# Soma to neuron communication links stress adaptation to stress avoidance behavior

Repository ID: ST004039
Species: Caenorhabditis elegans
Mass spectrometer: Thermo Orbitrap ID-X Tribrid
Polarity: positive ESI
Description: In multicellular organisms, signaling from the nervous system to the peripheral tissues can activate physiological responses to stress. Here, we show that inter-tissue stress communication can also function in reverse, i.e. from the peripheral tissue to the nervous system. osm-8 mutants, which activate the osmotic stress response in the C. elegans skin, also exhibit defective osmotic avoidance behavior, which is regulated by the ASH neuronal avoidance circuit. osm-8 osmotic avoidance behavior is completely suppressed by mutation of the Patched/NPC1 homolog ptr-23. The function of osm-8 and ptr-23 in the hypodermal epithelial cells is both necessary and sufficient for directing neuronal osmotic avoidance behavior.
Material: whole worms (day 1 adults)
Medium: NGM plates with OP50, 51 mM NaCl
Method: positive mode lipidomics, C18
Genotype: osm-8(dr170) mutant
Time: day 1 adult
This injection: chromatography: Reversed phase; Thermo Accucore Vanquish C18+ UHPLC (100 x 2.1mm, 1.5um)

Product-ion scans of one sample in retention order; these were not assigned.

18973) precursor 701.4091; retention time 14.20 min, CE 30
mz,intensity
109.073,229
465.038,242
701.414,999

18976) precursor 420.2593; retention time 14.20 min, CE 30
mz,intensity
124.084,729
148.828,817
166.894,831
282.270,747
349.987,999

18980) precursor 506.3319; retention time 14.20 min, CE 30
mz,intensity
77.341,999
97.853,793
113.345,891
271.155,856
274.116,810

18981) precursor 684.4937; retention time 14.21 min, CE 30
mz,intensity
175.216,257
411.200,303
445.443,234
497.272,584
498.275,999
499.278,514
554.338,953
555.343,776
610.397,634
611.404,708

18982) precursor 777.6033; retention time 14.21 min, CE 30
mz,intensity
86.096,34
116.143,38
184.073,999
185.077,191
186.078,63

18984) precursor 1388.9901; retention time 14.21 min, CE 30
mz,intensity
240.956,413
245.271,377
335.258,999
708.019,458

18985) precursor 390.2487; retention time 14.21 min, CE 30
mz,intensity
71.086,100
149.023,999
245.867,105
301.246,127

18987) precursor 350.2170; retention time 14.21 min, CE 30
mz,intensity
69.464,999
77.509,916
152.412,854

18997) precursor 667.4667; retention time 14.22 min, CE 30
mz,intensity
385.146,36
386.151,32
440.206,88
441.209,205
442.214,285
443.216,139
496.268,159
497.273,599
498.182,39
498.275,999
499.278,680
552.328,37
553.337,173
554.338,571
555.340,616
610.400,185
611.404,336
611.521,31
667.474,43

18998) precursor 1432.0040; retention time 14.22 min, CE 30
mz,intensity
153.009,86
203.180,113
341.306,576
627.535,921
628.538,999
967.247,88

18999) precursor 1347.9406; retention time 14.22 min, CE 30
mz,intensity
685.435,999
686.439,119

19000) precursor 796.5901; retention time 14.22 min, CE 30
mz,intensity
102.902,59
132.138,999
133.142,275
134.118,80
184.072,115
253.002,47
614.550,130
625.522,52
738.544,170
779.391,64

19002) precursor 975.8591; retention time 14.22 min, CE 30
mz,intensity
102.057,679
161.854,673
171.971,684
175.929,711
241.728,699
263.308,787
302.851,697
317.681,706
333.746,722
350.324,924
353.101,712
365.051,673
420.261,682
430.873,782
507.274,739
706.667,749
763.599,827
810.077,804
821.791,682
861.752,741
894.640,741
904.294,999

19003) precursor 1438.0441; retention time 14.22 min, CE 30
mz,intensity
184.073,999
233.045,277
251.799,275
304.855,259
406.262,369

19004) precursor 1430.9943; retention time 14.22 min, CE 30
mz,intensity
148.916,50
185.187,47
341.305,389
395.317,64
627.408,67
627.534,999
628.546,148
685.446,67
1150.909,51

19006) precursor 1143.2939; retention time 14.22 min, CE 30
mz,intensity
128.008,990
143.894,986
267.900,840
280.033,999

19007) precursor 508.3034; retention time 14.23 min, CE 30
mz,intensity
72.044,679
153.816,319
208.972,295
316.037,324
339.289,999

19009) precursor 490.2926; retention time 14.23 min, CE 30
mz,intensity
65.923,194
70.973,240
72.044,999
179.448,218
228.316,234

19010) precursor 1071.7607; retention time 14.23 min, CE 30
mz,intensity
144.978,660
177.136,999
185.078,673
260.268,816

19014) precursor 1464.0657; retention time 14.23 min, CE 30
mz,intensity
184.073,999
244.402,127
406.984,114
567.804,130

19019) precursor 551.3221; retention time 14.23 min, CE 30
mz,intensity
327.077,62
383.141,261
439.203,651
440.206,47
495.265,999
496.269,81
551.328,83

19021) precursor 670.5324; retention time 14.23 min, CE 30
mz,intensity
78.335,913
131.678,876
188.914,886
261.805,893
603.857,999

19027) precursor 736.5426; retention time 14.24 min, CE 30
mz,intensity
259.913,206
283.743,235
339.726,231
495.267,817
551.329,999
607.392,905
663.455,330

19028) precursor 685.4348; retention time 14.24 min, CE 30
mz,intensity
76.160,56
685.435,999

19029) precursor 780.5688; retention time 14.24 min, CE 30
mz,intensity
118.122,999

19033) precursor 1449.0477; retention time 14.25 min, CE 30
mz,intensity
184.073,999
303.346,175
344.157,176
863.192,196
911.699,223

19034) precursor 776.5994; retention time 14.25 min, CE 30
mz,intensity
184.073,999
185.076,113

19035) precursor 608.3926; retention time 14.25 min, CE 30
mz,intensity
383.141,81
384.144,75
439.203,231
440.206,329
495.265,424
496.269,999
551.328,71
552.331,316
608.394,50

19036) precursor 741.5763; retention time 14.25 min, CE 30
mz,intensity
80.049,40
95.085,56
109.101,36
135.117,35
225.222,62
250.252,59
272.296,56
570.547,999
571.550,122

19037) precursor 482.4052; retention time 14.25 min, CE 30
mz,intensity
89.059,999
133.073,186
133.085,949
177.113,230
283.175,494
469.981,237

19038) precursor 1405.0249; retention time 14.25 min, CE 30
mz,intensity
146.933,113
181.894,91
216.124,126
551.342,94
570.545,999
571.548,591

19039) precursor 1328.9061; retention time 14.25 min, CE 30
mz,intensity
439.202,164
440.205,206
441.212,47
495.266,762
496.269,999
497.272,574
498.273,121
551.329,493
552.331,806
552.438,34
553.336,534
554.339,118
607.390,285
608.394,545
609.396,463
610.403,123
663.453,55
664.458,191
665.457,194
666.463,61

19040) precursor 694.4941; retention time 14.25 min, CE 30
mz,intensity
439.206,161
495.267,998
551.329,999
552.334,145
607.390,899
663.454,437

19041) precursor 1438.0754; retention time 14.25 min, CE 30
mz,intensity
184.073,999
228.803,137
265.765,135
416.917,139
458.362,183
930.793,157

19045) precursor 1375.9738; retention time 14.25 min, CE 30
mz,intensity
301.165,585
489.984,664
609.399,999
781.283,777
1057.144,643

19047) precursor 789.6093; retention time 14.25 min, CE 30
mz,intensity
127.086,126
184.073,999
185.076,295
186.078,173
649.517,83

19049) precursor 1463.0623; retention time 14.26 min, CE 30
mz,intensity
184.073,999
595.284,112
800.608,114
827.047,120
1129.274,118

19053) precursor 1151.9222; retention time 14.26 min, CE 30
mz,intensity
261.641,747
819.552,999

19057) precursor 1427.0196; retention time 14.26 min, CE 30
mz,intensity
149.980,714
184.072,729
288.872,803
325.271,764
338.716,839
359.247,798
639.909,831
1026.532,951
1288.286,999

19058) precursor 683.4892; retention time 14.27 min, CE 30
mz,intensity
74.052,45
111.106,37
332.186,43
440.205,98
441.208,153
442.215,67
496.268,470
497.272,999
498.274,655
552.331,219
553.335,906
554.337,865
608.398,91
609.397,452
610.401,871
665.463,80
666.463,406

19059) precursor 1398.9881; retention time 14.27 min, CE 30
mz,intensity
195.676,878
471.256,999

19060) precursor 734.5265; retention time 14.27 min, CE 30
mz,intensity
82.035,638
184.074,999
551.323,839
610.307,688

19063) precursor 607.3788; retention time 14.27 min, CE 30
mz,intensity
383.140,97
439.203,387
495.265,999
496.269,39
551.328,275

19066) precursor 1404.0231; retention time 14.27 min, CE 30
mz,intensity
240.035,65
262.142,67
340.319,104
551.335,82
570.547,999
580.890,73
678.151,82
967.517,76
982.921,74

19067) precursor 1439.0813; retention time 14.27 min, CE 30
mz,intensity
184.073,999
184.115,174
362.737,163
528.927,197

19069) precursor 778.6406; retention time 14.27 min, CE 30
mz,intensity
86.096,44
116.107,44
116.143,480
184.052,38
184.073,999
185.077,366
186.078,265

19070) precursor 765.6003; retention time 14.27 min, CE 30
mz,intensity
102.128,999
103.131,136

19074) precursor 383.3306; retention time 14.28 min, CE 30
mz,intensity
65.563,230
80.505,243
94.105,249
123.921,245
383.331,999

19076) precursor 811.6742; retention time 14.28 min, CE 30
mz,intensity
88.112,39
184.052,31
184.073,999

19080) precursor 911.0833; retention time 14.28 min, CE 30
mz,intensity
344.223,716
354.890,742
431.066,710
707.723,805
846.269,773
888.878,999

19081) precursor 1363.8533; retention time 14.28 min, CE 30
mz,intensity
190.634,119
701.409,999
702.410,164
1341.335,155

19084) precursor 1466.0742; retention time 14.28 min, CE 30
mz,intensity
184.074,999
209.036,488
258.804,504
731.461,583
1322.394,632

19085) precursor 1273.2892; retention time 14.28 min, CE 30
mz,intensity
149.520,849
269.093,951
521.397,938
546.925,999

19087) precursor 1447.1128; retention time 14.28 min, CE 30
mz,intensity
172.581,794
178.423,774
184.073,784
1110.782,999

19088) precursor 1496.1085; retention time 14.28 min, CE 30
mz,intensity
184.072,999
270.840,221
603.536,338
687.017,248
871.716,214

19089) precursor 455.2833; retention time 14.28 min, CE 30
mz,intensity
125.850,833
159.122,999
186.896,912
338.937,890

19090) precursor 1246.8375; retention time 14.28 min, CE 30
mz,intensity
165.956,869
347.010,873
436.836,826
605.385,999
635.096,872
913.677,922
1126.335,842

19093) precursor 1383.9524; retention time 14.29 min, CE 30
mz,intensity
578.525,999
579.524,500
1317.105,328

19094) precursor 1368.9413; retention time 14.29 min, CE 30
mz,intensity
166.866,182
375.440,194
459.502,182
476.426,173
495.267,587
551.328,872
607.390,999
663.455,689
1333.029,174

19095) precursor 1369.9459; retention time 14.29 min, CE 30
mz,intensity
439.203,61
495.266,478
551.220,35
551.328,808
607.391,999
608.394,37
663.454,843
664.459,33

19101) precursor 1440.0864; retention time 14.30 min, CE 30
mz,intensity
184.073,999
228.305,744
324.568,686
354.568,786
1204.452,740

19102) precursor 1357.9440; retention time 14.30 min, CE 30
mz,intensity
146.532,836
180.367,830
191.772,924
215.016,976
607.392,999

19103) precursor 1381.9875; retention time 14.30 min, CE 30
mz,intensity
240.124,83
512.915,79
577.520,999
578.523,811
